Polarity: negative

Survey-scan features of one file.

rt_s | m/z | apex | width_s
82 | 740.038 | 1.7e1 | 3
82 | 116.934 | 1.4e1 | 5
82 | 535.028 | 1.2e1 | 6
83 | 769.978 | 7.2e1 | 10
83 | 167.024 | 3.2e1 | 4
83 | 248.854 | 2.2e1 | 4
83 | 566.044 | 2.1e1 | 4
83 | 274.997 | 3.5e1 | 4
83 | 868.950 | 2.4e1 | 5
83 | 638.082 | 1.9e1 | 3
83 | 427.994 | 1.9e1 | 4
83 | 722.030 | 9.1e0 | 3
84 | 1152.016 | 2.2e1 | 6
84 | 360.155 | 2.2e1 | 6
84 | 1130.023 | 1.6e1 | 6
84 | 811.171 | 1.6e1 | 6
84 | 227.030 | 1.4e1 | 11
84 | 103.922 | 6.1e0 | 5
84 | 687.095 | 4.2e1 | 2
84 | 554.943 | 1.9e1 | 5
84 | 357.365 | 1.1e1 | 4
85 | 358.489 | 6.8e1 | 7
85 | 259.019 | 4.8e1 | 7
85 | 226.879 | 1.1e1 | 2
85 | 637.122 | 7.0e1 | 7
85 | 717.059 | 6.7e1 | 7
85 | 437.985 | 6.2e1 | 5
85 | 1077.071 | 3.0e1 | 5
85 | 358.223 | 2.2e1 | 5
85 | 707.051 | 1.9e1 | 6
86 | 437.994 | 4.7e1 | 6
86 | 290.993 | 1.7e1 | 5
86 | 1078.058 | 1.7e1 | 4
86 | 493.954 | 5.5e1 | 11
86 | 1027.136 | 5.1e1 | 9
86 | 338.072 | 4.7e1 | 4
86 | 764.051 | 3.4e1 | 3
86 | 358.217 | 1.8e1 | 4
86 | 1162.021 | 1.3e1 | 2
87 | 689.070 | 5.5e1 | 6
87 | 145.059 | 2.2e1 | 6
87 | 635.136 | 2.1e1 | 4
87 | 361.459 | 1.7e1 | 5
87 | 228.109 | 1.0e1 | 4
87 | 719.043 | 5.9e1 | 7
87 | 179.047 | 5.4e1 | 9
87 | 816.995 | 2.2e1 | 5
87 | 320.056 | 7.9e0 | 4
88 | 128.037 | 7.1e1 | 9
88 | 143.048 | 6.9e1 | 8
88 | 687.089 | 5.5e1 | 4
88 | 651.126 | 5.2e1 | 6
88 | 330.044 | 4.2e1 | 5
88 | 354.067 | 3.2e1 | 7
88 | 1064.082 | 1.9e1 | 7
88 | 361.887 | 1.5e1 | 3
88 | 146.046 | 9.1e0 | 5
88 | 288.072 | 7.2e1 | 8
88 | 160.009 | 4.3e1 | 5
88 | 669.082 | 3.2e1 | 5
88 | 315.002 | 2.8e1 | 6
88 | 135.061 | 1.1e1 | 3
88 | 715.046 | 8.1e0 | 3
89 | 210.092 | 7.0e1 | 9
89 | 651.118 | 5.2e1 | 5
89 | 177.035 | 1.7e1 | 5
89 | 171.081 | 8.1e0 | 6
89 | 166.108 | 8.1e0 | 4
89 | 1123.079 | 6.1e0 | 3
89 | 230.958 | 2.7e1 | 8
89 | 183.018 | 1.4e1 | 6
89 | 788.997 | 1.2e1 | 4
89 | 376.033 | 9.1e0 | 3
90 | 1022.144 | 3.6e1 | 8
90 | 839.121 | 1.6e1 | 6
90 | 137.012 | 4.3e1 | 16
91 | 168.895 | 8.1e0 | 4
91 | 1079.067 | 7.1e0 | 4
91 | 458.963 | 2.6e1 | 4
91 | 899.065 | 1.1e1 | 4
91 | 186.860 | 1.0e1 | 4
92 | 358.706 | 1.9e1 | 5
92 | 145.060 | 1.1e1 | 5
92 | 762.012 | 7.1e0 | 5
92 | 541.062 | 5.1e1 | 6
92 | 399.994 | 2.0e1 | 5
92 | 1130.031 | 1.7e1 | 2
93 | 452.135 | 2.5e1 | 8
93 | 183.022 | 1.8e1 | 15
93 | 361.627 | 1.5e1 | 4
93 | 629.197 | 7.1e0 | 4
93 | 1421.140 | 6.1e0 | 3
93 | 388.029 | 6.0e0 | 5
93 | 1115.043 | 7.1e0 | 6
93 | 159.898 | 6.1e0 | 4
93 | 127.057 | 6.1e0 | 5
94 | 820.145 | 1.1e1 | 4
94 | 341.111 | 2.0e1 | 2
94 | 162.987 | 7.1e0 | 6
95 | 359.777 | 2.6e1 | 3
